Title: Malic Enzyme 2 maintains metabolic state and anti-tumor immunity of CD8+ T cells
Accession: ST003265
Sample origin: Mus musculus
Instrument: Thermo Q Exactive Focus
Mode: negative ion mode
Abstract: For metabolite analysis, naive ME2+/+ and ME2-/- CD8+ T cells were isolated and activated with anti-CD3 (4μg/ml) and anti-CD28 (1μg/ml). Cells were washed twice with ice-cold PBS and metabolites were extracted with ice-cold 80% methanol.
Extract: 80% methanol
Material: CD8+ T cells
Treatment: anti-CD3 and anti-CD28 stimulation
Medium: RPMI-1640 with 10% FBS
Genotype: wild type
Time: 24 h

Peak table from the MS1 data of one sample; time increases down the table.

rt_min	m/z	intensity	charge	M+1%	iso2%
0.14	159.010	9.3e5	-	-	-
0.15	114.936	3.7e5	-	-	-
0.15	83.025	3.6e5	-	-	-
0.20	94.979	2.3e5	-	-	-
0.21	146.966	1.8e6	-	-	-
0.21	159.010	9.2e5	-	-	-
0.23	180.992	3.5e5	-	-	-
0.24	134.973	7.3e5	-	-	-
0.26	154.948	5.9e5	-	-	-
0.27	279.913	3.4e5	-	-	-
0.27	120.020	1.7e5	-	-	-
0.29	194.940	3.2e5	-	-	-
0.34	154.948	5.7e5	-	-	-
0.38	393.114	2.8e5	1	31	-
0.41	73.030	7.3e5	-	-	-
0.41	289.088	3.9e5	1	27	-
0.41	179.038	2.7e5	-	-	-
0.41	513.136	1.7e5	1	37	-
0.41	173.958	1.6e5	-	-	-
0.44	106.041	1.0e6	-	-	-
0.44	109.041	1.5e5	-	-	-
0.44	91.030	1.5e5	-	-	-
0.44	132.057	1.3e5	-	-	-
0.49	154.948	5.9e5	-	-	-
0.49	180.992	3.6e5	-	-	-
0.50	76.970	2.1e6	-	-	-
0.50	197.061	9.2e5	1	13	-
0.52	116.929	6.1e5	-	-	-
0.52	121.030	4.7e5	-	-	-
0.52	120.020	1.7e5	-	-	-
0.55	157.124	4.4e5	-	-	-
0.57	89.025	5.8e5	-	-	-
0.57	95.980	4.8e5	-	-	-
0.58	112.986	1.1e6	-	-	-
0.58	317.082	4.4e5	1	23	-
0.63	172.958	1.4e6	-	-	-
0.63	83.025	7.7e5	1	3	-
0.63	194.940	3.0e5	-	-	-
0.64	76.970	2.3e6	-	-	-
0.64	159.010	7.9e5	-	-	-
0.64	180.992	3.5e5	-	-	-
0.66	112.986	1.0e6	1	3	-
0.66	106.041	7.0e5	1	6	-
0.66	218.977	2.6e5	-	-	-
0.66	135.045	1.5e5	-	-	-
0.69	154.948	5.6e5	-	-	-
0.69	180.992	3.0e5	-	-	-
0.70	213.056	1.0e6	1	15	-
0.70	121.030	1.0e6	1	9	-
0.72	73.030	7.5e5	-	-	-
0.84	76.970	2.4e6	-	-	-
0.86	116.929	5.1e5	-	-	-
0.86	194.940	2.8e5	-	-	-
0.87	154.948	5.3e5	-	-	-
0.94	76.970	2.1e6	-	-	-
0.98	116.929	5.2e5	-	-	-
0.98	333.077	2.6e5	1	23	-
1.00	112.986	1.0e6	-	-	-
1.00	157.124	4.9e5	-	-	-
1.01	76.970	2.2e6	-	-	-
1.01	180.992	3.5e5	-	-	-
1.04	154.948	5.4e5	-	-	-
1.04	120.020	1.7e5	-	-	-
1.06	159.010	7.7e5	-	-	-
1.07	126.905	3.9e5	-	-	-
1.12	119.947	2.5e5	-	-	-
1.14	121.030	5.2e5	-	-	-
1.17	106.041	1.1e6	-	-	-
1.17	109.041	1.7e5	-	-	-
1.17	91.030	1.4e5	-	-	-
1.21	180.992	3.0e5	-	-	-
1.23	83.025	7.1e5	-	-	-
1.23	154.948	4.7e5	-	-	-
1.29	157.124	4.5e5	-	-	-
1.29	218.977	2.5e5	-	-	-
1.29	146.961	1.4e5	-	-	-
1.31	114.936	3.6e5	-	-	-
1.32	194.940	3.0e5	-	-	-
1.34	180.992	3.1e5	-	-	-
1.34	279.910	1.4e5	-	-	-
1.35	112.986	9.6e5	-	-	-
1.43	112.986	1.0e6	-	-	-
1.43	73.030	7.2e5	-	-	-
1.44	106.041	1.1e6	-	-	-
1.44	134.973	6.5e5	-	-	-
1.44	95.980	3.9e5	-	-	-
1.46	172.958	1.2e6	-	-	-
1.46	159.010	7.2e5	-	-	-
1.49	180.992	3.0e5	-	-	-
1.49	179.989	2.5e5	-	-	-
1.49	178.984	1.5e5	-	-	-
1.51	196.995	8.4e5	-	-	-
1.51	154.948	4.8e5	-	-	-
1.51	157.124	4.7e5	-	-	-
1.51	194.940	2.8e5	-	-	-
1.51	109.041	1.6e5	-	-	-
1.51	91.030	1.5e5	-	-	-
1.54	73.030	7.9e5	-	-	-
1.54	159.010	6.9e5	-	-	-
1.63	196.995	7.9e5	-	-	-
1.64	73.030	8.6e5	-	-	-
1.64	180.992	2.8e5	-	-	-
1.66	205.160	1.4e6	-	-	-
1.69	106.041	1.0e6	-	-	-
1.69	89.025	5.8e5	-	-	-
1.69	141.924	5.1e5	-	-	-
1.70	157.124	4.7e5	-	-	-
1.74	154.948	4.4e5	-	-	-
1.75	106.041	9.8e5	-	-	-
1.77	279.914	3.6e5	-	-	-
1.78	73.030	9.2e5	-	-	-
1.78	157.124	4.8e5	-	-	-
1.78	114.936	3.4e5	-	-	-
1.83	179.989	3.0e5	-	-	-
1.84	112.986	1.0e6	-	-	-
1.84	119.947	3.1e5	-	-	-
1.87	159.010	6.6e5	-	-	-
1.89	121.030	6.3e5	-	-	-
1.92	241.051	2.3e5	1	15	-
1.94	666.061	2.2e6	1	46	11
1.94	664.066	1.4e5	1	33	-
1.95	194.940	3.0e5	-	-	-
1.95	218.977	2.0e5	-	-	-
1.97	159.010	6.2e5	-	-	-
1.97	180.992	2.8e5	-	-	-
1.98	489.279	6.2e5	1	34	-
2.03	98.949	6.8e5	-	-	-
2.03	100.946	2.3e5	-	-	-
2.03	378.158	2.0e5	-	-	-
2.03	692.124	1.8e5	1	46	-
2.03	90.010	1.5e5	-	-	-
2.04	473.284	2.1e6	1	32	8
2.04	350.126	1.6e6	-	-	-
2.04	321.211	4.2e5	-	-	-
2.04	337.206	3.8e5	1	22	-
2.04	279.922	3.0e5	-	-	-
2.04	265.091	2.1e5	-	-	-
2.04	105.961	1.8e5	-	-	-
2.04	390.119	1.6e5	-	-	-
2.04	411.106	1.6e5	-	-	-
2.04	371.113	1.6e5	-	-	-
2.06	305.141	7.3e5	1	13	-
2.06	323.107	3.4e5	-	-	-
2.06	179.989	3.2e5	-	-	-
2.06	424.179	2.9e5	-	-	-
2.06	347.151	2.8e5	-	-	-
2.06	319.159	2.7e5	-	-	-
2.06	581.317	2.3e5	-	-	-
2.06	279.164	1.9e5	-	-	-
2.06	273.044	1.5e5	-	-	-
2.07	553.286	6.9e5	1	27	-
2.07	353.216	4.4e5	1	32	-
2.07	381.232	3.7e5	-	-	-
2.07	349.131	2.6e5	-	-	-
2.07	96.959	2.4e5	-	-	-
2.07	79.957	2.3e5	-	-	-
2.07	379.193	2.0e5	-	-	-
2.07	531.304	1.6e5	-	-	-
2.07	481.161	1.4e5	-	-	-
2.07	407.155	1.4e5	-	-	-
2.09	309.175	1.2e6	1	13	24
2.09	266.148	8.5e5	-	-	-
2.09	410.163	3.9e5	-	-	-
2.09	613.323	3.5e5	1	49	-
2.09	96.960	2.8e5	-	-	-
2.09	179.038	2.5e5	-	-	-
2.09	237.117	2.3e5	-	-	-
2.09	659.343	2.2e5	-	-	-
2.09	627.338	2.2e5	-	-	-
2.09	146.961	1.9e5	-	-	-
2.09	409.168	1.7e5	-	-	-
2.09	577.325	1.6e5	-	-	-
2.09	371.060	1.6e5	-	-	-
2.09	421.204	1.4e5	-	-	-
2.09	251.132	1.3e5	-	-	-
2.09	240.001	1.3e5	-	-	-
2.09	591.340	1.3e5	-	-	-
2.10	187.007	1.1e6	1	12	-
2.10	183.012	7.2e5	-	-	-
2.10	353.201	7.1e5	1	11	-
2.10	419.068	6.7e5	1	19	-
2.10	116.929	5.7e5	-	-	-
2.10	172.992	5.7e5	-	-	-
2.10	351.162	4.7e5	-	-	-
2.10	265.161	4.5e5	-	-	-
2.10	397.227	4.4e5	-	-	-
2.10	599.307	4.4e5	1	20	-
2.10	365.177	4.0e5	-	-	-
2.10	645.328	2.8e5	-	-	-
2.10	417.211	2.6e5	-	-	-
2.10	425.259	2.5e5	-	-	-
2.10	395.152	2.5e5	-	-	-
2.10	407.188	2.4e5	-	-	-
2.10	673.358	2.4e5	-	-	-
2.10	345.150	2.4e5	-	-	-
2.10	377.061	2.1e5	-	-	-
2.10	367.232	1.4e5	-	-	-
2.12	337.185	5.5e5	-	-	-
2.12	393.173	3.0e5	-	-	-
2.12	279.128	2.6e5	-	-	-
